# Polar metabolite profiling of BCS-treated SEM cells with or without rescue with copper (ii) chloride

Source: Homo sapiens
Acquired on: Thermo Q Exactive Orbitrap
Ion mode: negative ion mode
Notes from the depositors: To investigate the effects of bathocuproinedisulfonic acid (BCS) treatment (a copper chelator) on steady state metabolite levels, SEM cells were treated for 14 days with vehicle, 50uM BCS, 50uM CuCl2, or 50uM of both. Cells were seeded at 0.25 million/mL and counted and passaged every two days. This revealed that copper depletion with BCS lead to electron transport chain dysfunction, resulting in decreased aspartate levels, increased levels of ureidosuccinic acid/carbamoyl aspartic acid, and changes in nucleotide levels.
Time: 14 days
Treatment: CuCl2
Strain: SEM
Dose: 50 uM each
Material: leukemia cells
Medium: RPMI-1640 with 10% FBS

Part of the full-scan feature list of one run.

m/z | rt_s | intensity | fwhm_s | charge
473.081 | 598 | 9.6e5 | 13 | -
697.055 | 598 | 1.4e5 | 13 | -
461.074 | 598 | 1.4e5 | 12 | -
558.976 | 598 | 1.1e5 | 8 | -
99.009 | 598 | 1.9e6 | 10 | -
251.024 | 598 | 1.6e6 | 10 | 2
123.999 | 598 | 9.8e5 | 13 | -
675.074 | 598 | 6.4e5 | 10 | -
489.075 | 598 | 3.0e5 | 11 | -
203.056 | 598 | 2.5e5 | 13 | -
154.996 | 598 | 2.4e5 | 6 | -
197.057 | 598 | 2.0e5 | 12 | -
212.020 | 598 | 1.7e5 | 6 | -
286.051 | 598 | 1.6e5 | 10 | -
503.353 | 598 | 1.5e5 | 10 | -
125.766 | 598 | 1.3e5 | 10 | -
108.004 | 598 | 1.2e5 | 7 | -
137.036 | 598 | 1.1e5 | 24 | -
384.068 | 598 | 1.1e5 | 12 | -
261.061 | 599 | 2.9e5 | 11 | -
412.064 | 599 | 2.5e5 | 10 | -
415.073 | 599 | 1.7e5 | 14 | -
459.065 | 599 | 1.3e5 | 13 | -
363.034 | 599 | 1.5e6 | 15 | 1
247.046 | 599 | 1.3e6 | 10 | 1
125.024 | 599 | 3.6e5 | 13 | -
221.030 | 599 | 2.7e5 | 11 | -
474.084 | 599 | 2.1e5 | 10 | -
154.947 | 599 | 2.1e5 | 15 | -
252.526 | 599 | 2.0e5 | 3 | -
260.071 | 599 | 1.9e5 | 11 | -
175.018 | 599 | 1.8e5 | 10 | -
141.019 | 599 | 1.8e5 | 76 | -
111.045 | 599 | 1.6e5 | 28 | -
106.996 | 599 | 1.5e5 | 10 | -
88.988 | 599 | 1.2e5 | 10 | -
541.010 | 599 | 1.2e5 | 15 | -
244.034 | 599 | 1.1e5 | 15 | -
236.538 | 599 | 1.1e5 | 7 | -
337.041 | 601 | 2.7e5 | 22 | -
319.040 | 601 | 1.4e5 | 11 | -
426.006 | 601 | 1.3e5 | 14 | -
381.047 | 601 | 8.5e5 | 25 | 1
83.014 | 601 | 8.2e5 | 10 | -
219.051 | 601 | 6.7e5 | 15 | -
382.080 | 601 | 1.5e5 | 7 | -
180.990 | 601 | 1.2e5 | 6 | -
303.045 | 601 | 1.1e5 | 15 | -
101.024 | 602 | 1.8e6 | 12 | -
443.014 | 602 | 8.5e5 | 19 | -
71.014 | 602 | 6.7e5 | 10 | -
351.038 | 602 | 2.9e5 | 9 | -
259.009 | 602 | 2.6e5 | 9 | -
393.038 | 602 | 2.6e5 | 19 | -
717.068 | 602 | 2.4e5 | 12 | -
123.902 | 602 | 1.9e5 | 16 | -
225.040 | 602 | 1.7e5 | 9 | -
437.074 | 602 | 1.1e5 | 9 | -
425.003 | 604 | 7.5e5 | 19 | -
423.060 | 604 | 3.0e5 | 14 | -
461.024 | 604 | 2.0e5 | 18 | -
117.019 | 604 | 1.6e6 | 12 | -
383.064 | 604 | 9.5e5 | 25 | -
441.070 | 604 | 4.0e5 | 21 | -
385.052 | 604 | 3.8e5 | 16 | 1
566.115 | 604 | 3.6e5 | 14 | -
487.021 | 604 | 2.9e5 | 17 | 1
129.014 | 604 | 2.2e5 | 10 | -
246.034 | 604 | 1.4e5 | 12 | -
128.980 | 604 | 1.4e5 | 16 | -
259.023 | 604 | 1.1e5 | 9 | -
463.054 | 604 | 1.1e5 | 9 | -
440.073 | 604 | 1.0e5 | 16 | -
217.016 | 605 | 5.4e5 | 22 | -
424.042 | 605 | 3.5e5 | 18 | -
520.990 | 605 | 3.1e5 | 12 | -
505.030 | 605 | 2.1e5 | 16 | -
231.015 | 605 | 1.8e5 | 7 | -
399.042 | 605 | 1.8e5 | 16 | -
113.005 | 605 | 1.4e5 | 16 | -
102.028 | 605 | 1.2e5 | 9 | -
381.014 | 605 | 1.2e5 | 12 | -
155.071 | 605 | 1.1e5 | 6 | -
392.036 | 606 | 1.0e6 | 20 | -
411.048 | 606 | 6.8e5 | 19 | -
586.993 | 606 | 2.5e5 | 27 | -
539.001 | 606 | 1.3e5 | 10 | -
444.017 | 606 | 1.3e5 | 19 | -
245.030 | 607 | 1.1e6 | 13 | -
164.057 | 607 | 8.5e5 | 22 | -
152.981 | 607 | 5.1e5 | 27 | -
130.999 | 607 | 5.0e5 | 21 | -
584.125 | 607 | 5.0e5 | 10 | 1
421.073 | 607 | 4.0e5 | 14 | -
502.980 | 607 | 3.2e5 | 24 | -
602.135 | 607 | 1.9e5 | 11 | 1
251.017 | 607 | 1.5e5 | 17 | -
250.986 | 607 | 1.3e5 | 6 | -
110.025 | 607 | 1.1e5 | 6 | -
408.985 | 608 | 1.2e5 | 29 | -
